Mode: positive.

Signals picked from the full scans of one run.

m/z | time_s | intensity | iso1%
381.321 | 959 | 4.5e1 | -
580.569 | 959 | 1.7e2 | -
510.497 | 959 | 1.6e2 | -
646.612 | 959 | 1.4e2 | -
377.295 | 959 | 1.2e2 | -
660.637 | 959 | 7.8e1 | -
217.105 | 959 | 5.8e1 | -
389.283 | 959 | 4.8e1 | -
395.339 | 959 | 4.3e1 | -
684.215 | 959 | 3.3e1 | -
605.539 | 960 | 1.6e2 | -
556.459 | 960 | 1.5e2 | -
541.444 | 960 | 1.3e2 | -
626.556 | 960 | 1.2e2 | -
483.455 | 960 | 1.2e2 | -
596.605 | 960 | 9.3e1 | -
662.641 | 960 | 9.0e1 | -
699.585 | 960 | 8.9e1 | -
523.388 | 960 | 6.6e1 | -
472.368 | 960 | 5.5e1 | -
243.888 | 960 | 5.0e1 | -
678.258 | 960 | 4.4e1 | -
605.548 | 960 | 1.6e2 | -
604.572 | 960 | 1.4e2 | -
525.413 | 960 | 1.1e2 | -
471.363 | 960 | 8.8e1 | -
650.646 | 960 | 8.6e1 | -
675.534 | 960 | 7.6e1 | -
690.665 | 960 | 6.5e1 | -
441.375 | 961 | 1.6e2 | -
599.514 | 961 | 1.5e2 | -
569.479 | 961 | 1.4e2 | -
612.523 | 961 | 1.3e2 | -
542.435 | 961 | 1.3e2 | -
709.591 | 961 | 6.9e1 | -
313.241 | 961 | 6.0e1 | -
748.596 | 961 | 4.0e1 | -
546.487 | 961 | 1.7e2 | -
560.512 | 961 | 1.5e2 | -
603.529 | 961 | 1.5e2 | -
555.465 | 961 | 1.4e2 | -
648.622 | 961 | 1.3e2 | -
438.380 | 961 | 1.2e2 | -
567.475 | 961 | 1.2e2 | -
589.537 | 961 | 1.2e2 | -
697.591 | 961 | 6.9e1 | -
932.631 | 961 | 6.4e1 | -
338.344 | 961 | 6.1e1 | -
666.682 | 961 | 4.5e1 | -
387.268 | 961 | 4.2e1 | -
500.519 | 961 | 3.7e1 | -
607.551 | 962 | 1.6e2 | -
557.471 | 962 | 1.6e2 | -
485.388 | 962 | 1.6e2 | -
601.522 | 962 | 1.5e2 | -
513.419 | 962 | 1.4e2 | -
433.349 | 962 | 1.4e2 | -
488.398 | 962 | 9.8e1 | -
698.606 | 962 | 9.2e1 | -
712.620 | 962 | 7.6e1 | -
474.385 | 962 | 7.5e1 | -
431.331 | 962 | 6.0e1 | -
149.025 | 962 | 6.0e1 | -
102.086 | 962 | 5.9e1 | -
420.343 | 962 | 4.1e1 | -
486.502 | 962 | 4.0e1 | -
228.198 | 962 | 3.5e1 | -
587.509 | 962 | 1.6e2 | -
502.412 | 962 | 9.8e1 | -
436.372 | 962 | 9.6e1 | -
353.288 | 962 | 7.7e1 | -
431.338 | 962 | 7.0e1 | -
658.632 | 962 | 5.8e1 | -
458.367 | 962 | 5.5e1 | -
688.672 | 962 | 5.0e1 | -
716.690 | 962 | 4.5e1 | -
145.958 | 962 | 3.4e1 | -
466.418 | 963 | 1.5e2 | -
540.542 | 963 | 1.4e2 | -
452.402 | 963 | 1.2e2 | -
366.315 | 963 | 1.1e2 | -
425.370 | 963 | 1.0e2 | -
419.333 | 963 | 8.3e1 | -
408.353 | 963 | 6.1e1 | -
541.563 | 963 | 4.9e1 | -
933.659 | 963 | 4.2e1 | -
834.627 | 963 | 4.1e1 | -
678.255 | 963 | 3.4e1 | -
588.532 | 963 | 1.5e2 | -
597.513 | 963 | 1.4e2 | -
558.489 | 963 | 1.2e2 | -
685.570 | 963 | 1.0e2 | -
471.371 | 963 | 1.0e2 | -
498.494 | 963 | 1.0e2 | -
539.426 | 963 | 9.7e1 | -
567.560 | 963 | 9.2e1 | -
674.642 | 963 | 7.0e1 | -
429.321 | 963 | 6.6e1 | -
663.472 | 963 | 6.0e1 | -
412.377 | 963 | 5.0e1 | -
375.271 | 963 | 4.9e1 | -
186.980 | 963 | 4.7e1 | -
395.336 | 963 | 4.3e1 | -
575.515 | 964 | 1.5e2 | -
622.606 | 964 | 1.4e2 | -
511.493 | 964 | 1.2e2 | -
627.531 | 964 | 1.1e2 | -
553.544 | 964 | 1.1e2 | -
464.409 | 964 | 1.0e2 | -
363.275 | 964 | 9.6e1 | -
540.441 | 964 | 8.9e1 | -
652.667 | 964 | 7.3e1 | -
415.305 | 964 | 7.2e1 | -
725.614 | 964 | 5.3e1 | -
728.592 | 964 | 5.2e1 | -
352.309 | 964 | 4.6e1 | -
470.355 | 964 | 3.8e1 | -
774.590 | 964 | 3.4e1 | -
472.484 | 964 | 3.3e1 | -
358.263 | 964 | 3.0e1 | -
437.376 | 965 | 1.5e2 | -
681.450 | 965 | 1.2e2 | -
583.490 | 965 | 1.2e2 | -
443.335 | 965 | 9.4e1 | -
644.499 | 965 | 8.3e1 | -
434.362 | 965 | 6.4e1 | -
513.413 | 965 | 1.6e2 | -
508.471 | 965 | 1.6e2 | -
622.622 | 965 | 1.3e2 | -
469.436 | 965 | 1.3e2 | -
483.456 | 965 | 1.2e2 | -
671.575 | 965 | 8.6e1 | -
293.282 | 965 | 8.4e1 | -
456.435 | 965 | 6.3e1 | -
542.566 | 965 | 4.6e1 | -
745.598 | 965 | 4.5e1 | -
528.553 | 965 | 3.8e1 | -
322.293 | 965 | 3.7e1 | -
526.432 | 966 | 1.7e2 | -
556.449 | 966 | 1.4e2 | -
684.588 | 966 | 1.1e2 | -
408.361 | 966 | 6.9e1 | -
431.337 | 966 | 6.3e1 | -
932.646 | 966 | 5.8e1 | -
485.381 | 966 | 1.6e2 | -
560.501 | 966 | 1.5e2 | -
469.427 | 966 | 1.4e2 | -
426.392 | 966 | 1.3e2 | -
670.579 | 966 | 1.2e2 | -
427.386 | 966 | 1.2e2 | -
394.339 | 966 | 6.5e1 | -
407.336 | 966 | 6.3e1 | -
273.168 | 966 | 6.2e1 | -
313.239 | 966 | 6.1e1 | -
375.266 | 966 | 5.3e1 | -
405.330 | 966 | 5.1e1 | -
339.276 | 966 | 3.6e1 | -
588.539 | 967 | 1.4e2 | -
357.260 | 967 | 1.1e2 | -
511.401 | 967 | 1.0e2 | -
644.599 | 967 | 8.0e1 | -
351.273 | 967 | 4.8e1 | -
804.625 | 967 | 4.0e1 | -
542.443 | 967 | 1.6e2 | -
499.404 | 967 | 1.4e2 | -
620.600 | 967 | 1.4e2 | -
598.522 | 967 | 1.3e2 | -
457.356 | 967 | 9.4e1 | -
470.454 | 967 | 8.1e1 | -
365.290 | 967 | 7.8e1 | -
486.397 | 967 | 7.0e1 | -
644.490 | 967 | 6.4e1 | -
484.486 | 967 | 6.3e1 | -
666.666 | 967 | 6.0e1 | -
513.524 | 967 | 4.2e1 | -
706.716 | 967 | 4.1e1 | -
599.506 | 968 | 1.6e2 | -
607.550 | 968 | 1.6e2 | -
492.443 | 968 | 1.4e2 | -
631.534 | 968 | 1.3e2 | -
525.508 | 968 | 1.3e2 | -
464.405 | 968 | 1.1e2 | -
397.340 | 968 | 8.1e1 | -
371.277 | 968 | 6.8e1 | -
429.325 | 968 | 6.7e1 | -
726.632 | 968 | 5.9e1 | -
834.613 | 968 | 4.0e1 | -
610.187 | 968 | 4.0e1 | -
675.565 | 968 | 1.0e2 | -
502.423 | 968 | 9.3e1 | -
667.553 | 968 | 7.8e1 | -
678.676 | 968 | 6.4e1 | -
740.639 | 968 | 6.0e1 | -
458.355 | 968 | 4.9e1 | -
751.509 | 968 | 4.8e1 | -
586.496 | 969 | 1.6e2 | -
616.472 | 969 | 1.0e2 | -
446.346 | 969 | 8.4e1 | -
511.393 | 969 | 7.8e1 | -
363.280 | 969 | 7.4e1 | -
